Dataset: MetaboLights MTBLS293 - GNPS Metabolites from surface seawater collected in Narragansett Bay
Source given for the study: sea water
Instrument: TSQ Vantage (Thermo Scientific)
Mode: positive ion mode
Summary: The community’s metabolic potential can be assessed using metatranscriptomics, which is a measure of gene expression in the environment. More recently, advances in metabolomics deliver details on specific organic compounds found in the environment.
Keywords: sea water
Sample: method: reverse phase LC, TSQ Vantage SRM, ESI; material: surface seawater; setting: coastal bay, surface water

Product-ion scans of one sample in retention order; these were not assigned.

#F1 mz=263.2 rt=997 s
105.1;5 107.1;7 119.0;10 131.2;8 133.1;7
135.1;9 143.0;10 145.0;10 147.1;54 149.2;4
157.1;19 159.0;55 161.1;47 163.0;14 170.0;10
171.1;11 173.1;20 175.1;31 179.1;8 181.2;6
183.1;9 185.2;48 187.2;7 189.1;70 199.1;15
201.2;9 203.1;84 207.0;61 209.1;6 216.9;24
217.6;4 218.2;59 221.0;6 227.1;42 245.1;100
263.3;8

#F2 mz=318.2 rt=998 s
95.9;4 114.0;12 149.2;6 159.1;3 163.9;2
177.2;13 189.0;8 203.1;28 205.0;23 217.0;38
233.1;14 234.2;5 259.1;9 260.2;3 261.1;12
262.1;20 273.1;20 276.8;4 285.9;3 290.3;11
300.1;100 301.1;5 304.1;3 318.1;9

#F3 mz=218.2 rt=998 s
80.9;2 82.2;3 90.9;9 91.9;8 105.0;11
105.8;5 113.9;16 123.8;2 126.0;28 126.9;13
130.0;2 131.1;5 140.2;5 141.1;4 143.0;9
144.1;18 145.0;9 146.1;29 147.1;2 152.9;2
159.2;13 160.2;15 163.0;3 169.0;5 170.0;48
173.1;9 176.1;7 177.1;29 178.0;5 187.1;19
188.1;100 191.1;8 201.0;29 201.5;3 203.0;56
218.3;8

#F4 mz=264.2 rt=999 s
118.0;8 133.5;8 134.1;25 136.3;10 146.0;8
147.2;8 148.1;26 149.2;7 154.2;8 158.1;25
160.2;84 161.1;9 162.1;47 164.1;9 176.0;13
177.0;8 179.2;11 180.2;15 186.0;30 188.0;20
188.5;7 189.3;9 190.0;38 200.2;18 203.3;16
204.2;57 205.1;11 207.0;30 208.2;45 218.1;55
219.1;52 223.0;24 228.0;21 235.2;8 240.5;8
246.1;100

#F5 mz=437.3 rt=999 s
339.2;4 339.8;2 340.8;8 373.1;4 376.8;8
379.0;5 391.2;28 392.1;100 401.1;11 402.2;4
418.8;11 419.3;5 420.3;4 425.4;4

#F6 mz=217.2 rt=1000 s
68.0;6 73.0;19 79.1;4 97.3;5 122.8;18
125.1;4 127.1;31 129.0;12 134.0;7 135.0;11
136.9;8 138.1;6 143.1;11 145.2;36 146.9;13
155.0;4 157.0;31 159.1;13 160.0;6 161.2;4
170.9;49 172.1;5 173.1;25 175.0;28 175.8;55
177.0;4 181.2;4 184.0;3 189.2;35 195.9;26
199.1;67 200.1;16 201.0;4 207.9;14 208.6;11
217.2;100

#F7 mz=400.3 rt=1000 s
120.9;5 144.8;10 171.0;3 173.1;15 187.2;21
195.2;8 197.4;7 200.0;23 201.1;32 224.2;10
227.0;16 249.0;9 256.2;4 261.2;28 264.8;2
270.4;15 283.2;17 286.3;12 292.2;12 297.1;36
311.3;5 315.2;28 329.3;9 336.1;4 337.1;31
343.0;11 347.2;18 354.0;6 354.5;2 355.2;10
358.8;10 365.2;51 382.3;100 383.3;47

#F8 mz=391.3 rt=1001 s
149.0;80 150.0;62 151.0;100 153.1;7 167.0;15
168.2;7 169.1;5 182.9;9 196.2;20 213.2;8
227.1;2 254.8;9 261.0;11 268.9;7 275.0;3
280.0;7 281.1;11 297.4;8 313.1;2 322.3;22
325.1;8 348.1;27 350.2;11 351.2;30 356.9;20
364.9;8 366.2;9 375.3;39 376.5;11

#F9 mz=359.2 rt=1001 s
143.1;4 165.0;6 188.7;3 206.1;2 228.1;5
235.3;17 241.0;3 243.1;2 246.1;3 250.8;3
257.4;2 260.2;5 263.2;5 265.5;4 267.4;3
278.3;9 287.2;5 296.2;5 297.5;3 313.3;4
323.3;8 324.2;3 327.1;5 330.5;8 340.2;4
341.2;100 342.1;5 359.4;23

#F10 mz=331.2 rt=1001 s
135.2;6 151.3;11 159.0;4 169.1;13 171.3;4
177.2;6 183.2;7 187.2;6 209.0;2 221.3;6
225.1;6 226.2;6 239.1;7 245.0;14 248.9;6
252.9;6 257.2;2 259.0;4 267.4;4 271.1;100
277.2;4 285.1;25 286.2;9 287.1;5 289.4;6
294.9;15 295.5;10 313.2;87 314.2;6 331.1;2

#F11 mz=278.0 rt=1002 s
114.0;3 122.9;5 137.2;2 149.0;3 161.1;5
166.1;2 167.8;3 177.3;3 179.2;2 189.2;5
191.2;5 193.1;3 199.1;5 219.1;100 221.0;3
231.1;5 232.0;4 233.1;10 235.1;29 236.1;7
236.9;21 238.1;2 241.4;3 259.3;5 260.2;8
261.1;2 275.2;2 278.2;6

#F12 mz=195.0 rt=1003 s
58.0;3 88.9;2 133.0;2 134.9;16 136.1;2
138.1;3 149.0;3 153.0;5 153.8;100 163.1;4
174.3;3 177.1;10 195.2;3

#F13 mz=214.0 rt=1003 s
69.1;7 80.9;3 87.9;9 93.0;3 100.2;2
109.0;3 119.1;3 119.9;3 121.1;5 131.9;6
133.0;2 135.9;4 144.0;2 157.4;2 158.1;26
161.2;4 163.2;3 167.4;4 168.0;3 170.9;4
172.9;31 174.2;5 177.3;9 179.1;9 181.8;100
183.3;2 185.0;4 186.9;4 192.9;9 193.5;3
194.2;3 195.2;15 196.2;29 197.1;36 202.0;3
214.1;14

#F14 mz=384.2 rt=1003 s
131.1;6 147.0;3 155.1;9 173.1;17 175.3;2
206.1;3 211.1;4 219.2;5 233.3;4 237.3;7
247.3;2 277.2;11 279.0;9 285.4;7 295.3;10
303.2;35 313.1;97 314.0;5 321.1;20 325.6;5
331.3;33 338.2;29 339.0;100 343.8;4 349.2;61
352.1;3 355.0;29 357.1;2 361.2;4 366.2;43
367.1;50

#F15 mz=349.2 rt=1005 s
138.1;4 143.2;2 149.2;3 159.0;2 167.0;2
187.2;4 190.9;3 193.0;5 201.1;2 202.0;2
211.6;3 219.4;5 222.7;3 223.3;7 233.1;9
235.5;3 251.2;2 257.3;2 259.2;3 260.6;6
261.1;3 265.0;6 282.1;4 283.4;7 285.3;7
287.3;3 295.2;14 303.0;3 307.6;4 308.3;2
313.2;27 331.0;100

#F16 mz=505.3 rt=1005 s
184.9;19 267.1;12 313.0;8 318.7;9 331.2;6
335.1;84 337.2;43 343.0;6 362.7;5 385.2;27
387.4;17 389.3;22 415.2;10 444.9;27 445.9;24
447.4;42 458.8;11 463.8;25 469.0;7 473.3;17
487.2;100 505.2;71

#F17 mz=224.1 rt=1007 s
71.9;2 92.9;5 108.0;3 120.9;15 138.1;5
142.2;2 150.0;2 164.4;2 165.0;23 165.9;2
178.0;22 179.0;4 182.8;96 189.9;3 193.1;5
200.8;9 203.3;19 206.1;6 207.0;100 208.0;3
211.7;10 212.3;5 215.3;5 224.0;17

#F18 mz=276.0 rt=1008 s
121.1;6 149.2;2 164.3;3 171.0;2 183.1;11
188.4;4 193.2;8 197.2;6 204.1;10 205.3;9
207.0;6 214.9;10 216.2;4 219.1;3 229.1;13
230.2;2 232.2;4 234.3;7 234.8;100 241.2;5
246.0;2 248.3;18 252.7;7 257.3;9 258.1;12
259.1;28 261.2;2 262.9;5 276.3;15

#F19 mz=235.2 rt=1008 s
100.9;3 123.0;3 163.0;4 176.9;2 179.1;100
188.7;2 189.3;3 193.0;4 193.9;51 199.2;5
207.2;3 211.4;3 217.0;14 235.2;15

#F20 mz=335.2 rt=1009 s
149.0;7 179.0;5 205.0;8 223.1;8 249.1;7
270.8;4 272.2;3 281.4;6 287.3;10 289.1;11
290.1;100 293.8;4 298.7;2 299.3;11 317.0;35

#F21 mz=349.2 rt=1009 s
102.0;6 108.8;3 137.8;13 143.3;4 199.2;6
224.2;8 233.3;13 244.9;12 245.5;16 250.0;6
256.2;6 257.0;4 266.2;10 273.0;27 281.3;14
281.8;6 282.8;5 286.1;15 288.9;7 290.4;8
291.3;9 296.4;5 304.0;30 304.9;12 306.2;4
307.8;3 309.9;13 314.4;4 321.2;11 323.2;10
332.3;100

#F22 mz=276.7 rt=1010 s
135.1;2 149.8;13 176.3;6 179.2;3 183.9;4
194.0;5 195.2;5 199.0;2 204.2;5 205.0;3
207.0;2 219.5;5 221.2;3 230.8;18 235.0;100
236.0;4 247.6;8 248.2;18 248.9;4 253.9;6
256.1;6 258.2;27 258.9;6 259.4;7 264.8;7

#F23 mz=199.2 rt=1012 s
69.0;4 69.9;2 72.0;3 81.0;6 81.8;2
82.9;8 83.9;6 86.0;3 94.0;3 95.2;2
96.0;2 97.1;2 98.0;3 100.0;2 108.0;3
110.9;5 114.9;3 120.8;2 121.9;3 124.9;3
136.1;3 143.0;3 156.9;5 157.9;100 181.1;17
199.1;71

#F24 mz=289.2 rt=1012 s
108.8;5 137.1;9 145.0;13 157.4;5 161.3;4
163.1;4 168.1;6 170.9;11 176.8;4 196.1;15
203.1;6 209.2;7 215.1;7 216.6;4 218.0;5
221.0;8 227.2;5 230.3;7 231.3;8 235.3;14
239.2;6 243.1;22 244.2;21 247.2;20 247.8;68
248.9;9 253.2;9 257.1;10 260.8;6 261.4;9
262.4;26 265.9;11 271.2;100 272.2;22 274.9;24
289.3;23

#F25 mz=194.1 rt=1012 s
57.9;4 99.8;3 135.0;27 151.9;5 152.8;100
166.0;4 170.9;3 173.0;3 173.6;3 176.2;4
177.2;3 194.0;11

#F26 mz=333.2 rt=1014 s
109.0;25 133.1;5 135.0;6 136.9;5 145.0;2
153.2;3 154.7;8 160.9;12 162.9;19 201.4;2
203.2;3 204.0;3 219.3;3 229.5;2 231.0;3
233.3;4 236.1;4 250.3;2 269.2;2 271.1;3
273.2;4 274.2;5 275.2;3 287.3;7 288.2;4
297.0;2 305.0;2 315.2;100 333.2;5

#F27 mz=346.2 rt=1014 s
118.0;14 188.2;4 190.1;2 200.1;66 201.6;4
264.2;100 265.0;6 284.4;3 290.2;4 300.7;4
305.0;3 310.2;6 314.0;5 328.3;14 329.2;6
346.1;10

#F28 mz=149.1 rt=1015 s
56.9;2 73.1;22 80.7;3 93.1;5 104.0;4
105.0;3 107.0;2 107.9;16 116.7;3 121.0;8
127.9;6 128.6;10 131.0;7 148.9;100

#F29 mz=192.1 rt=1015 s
118.9;100 149.8;10 150.9;15 168.8;3 174.1;7
192.1;15

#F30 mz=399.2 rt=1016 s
133.2;4 135.0;4 159.0;6 184.9;13 226.2;4
228.0;5 233.9;69 240.6;7 255.3;9 257.1;8
258.1;19 260.2;6 276.2;16 276.8;98 279.3;13
283.1;4 285.2;4 287.1;4 310.3;23 311.2;26
319.6;6 321.2;45 328.3;6 338.2;24 339.4;25
343.1;15 353.1;24 356.2;80 357.8;8 361.2;8
363.1;9 364.1;10 371.2;33 375.0;6 381.2;100
382.2;10

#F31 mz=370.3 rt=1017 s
112.8;3 137.9;3 163.1;7 183.2;9 201.1;10
207.2;3 211.1;6 212.9;5 219.3;8 221.0;7
253.2;10 259.1;8 263.2;3 265.4;6 272.2;5
281.4;19 283.0;4 287.4;3 293.0;3 299.3;100
311.0;13 312.2;3 317.1;38 321.4;3 324.1;7
325.1;6 328.1;4 329.0;5 334.2;6 335.0;15
346.8;4 351.9;17 353.1;5 355.1;3 361.0;3
370.2;6

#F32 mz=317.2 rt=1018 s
123.0;4 129.0;5 130.9;3 147.2;5 161.2;2
175.1;3 183.1;3 185.2;4 187.1;10 199.0;3
204.9;2 219.1;4 223.2;5 227.0;3 231.2;2
239.3;5 241.2;3 245.3;2 253.1;4 254.2;4
256.9;6 257.4;11 259.4;6 260.8;2 263.4;7
271.4;11 275.2;13 276.0;4 281.0;10 281.5;5
287.1;2 289.5;4 296.7;6 298.4;4 299.1;100
317.0;7

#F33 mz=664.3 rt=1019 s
305.0;21 323.1;6 467.1;100 484.5;4 508.5;26
532.5;4 537.1;11 551.3;21 575.1;15 607.3;42
647.0;30

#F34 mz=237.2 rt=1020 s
103.1;8 105.2;10 115.0;7 122.9;4 124.1;4
131.2;10 133.0;13 142.8;5 145.1;4 147.1;5
153.0;9 157.1;4 159.1;9 161.1;7 163.0;15
165.0;3 177.1;8 179.1;4 180.1;3 181.1;15
181.9;5 183.2;9 190.2;3 191.1;15 192.1;96
195.2;28 196.1;16 201.2;13 213.0;3 213.8;5
215.4;5 216.1;24 216.7;30 219.2;100 225.3;33
237.2;42

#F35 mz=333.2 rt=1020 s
100.0;3 108.9;12 109.5;7 110.1;21 136.2;7
145.0;4 152.1;2 163.1;2 174.1;4 199.1;6
205.2;12 208.3;6 216.3;7 220.2;7 226.2;3
228.2;9 252.0;8 259.6;5 262.0;2 270.0;5
271.0;3 273.1;5 275.0;5 277.7;5 280.3;10
288.2;13 289.2;4 293.0;5 295.4;5 296.1;12
297.5;5 298.3;16 298.9;3 310.7;3 316.2;100

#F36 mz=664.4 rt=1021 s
282.2;28 432.4;7 493.0;4 573.1;8 583.3;5
607.6;26 608.2;22 619.0;5 630.1;100 647.8;86

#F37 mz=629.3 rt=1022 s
181.1;15 189.2;28 195.2;25 201.2;84 206.0;19
211.2;16 213.3;48 215.2;30 225.4;18 231.4;37
241.3;26 249.0;16 255.2;18 267.1;15 267.6;24
273.2;16 303.4;19 305.2;81 321.1;46 331.3;23
339.2;58 345.3;33 347.4;72 359.3;21 371.0;22
387.4;15 403.2;24 413.3;38 431.2;29 441.7;19
449.2;100 467.4;31 593.3;36 611.3;38 611.9;56
612.8;15

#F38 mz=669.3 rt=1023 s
203.0;3 346.9;5 507.2;100 508.3;46 509.2;6
519.9;3 526.3;3 600.7;3

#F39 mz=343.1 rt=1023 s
147.1;11 155.8;4 157.2;3 159.0;3 171.1;3
182.4;8 201.0;2 216.1;2 228.0;9 231.2;4
249.2;3 262.1;100 262.7;11 279.1;2 286.9;6
298.1;4 306.9;3 307.4;2 325.2;29 334.2;11

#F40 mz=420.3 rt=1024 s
163.2;4 173.1;7 181.4;4 188.9;2 196.1;4
201.1;3 221.9;3 253.2;4 261.1;4 307.3;8
320.8;4 324.3;5 325.4;16 336.6;4 342.3;16
343.3;3 357.2;20 359.0;3 360.2;34 362.3;7
366.0;4 374.2;6 378.9;3 384.3;8 389.8;4
392.3;3 402.1;100 403.0;6 406.2;4
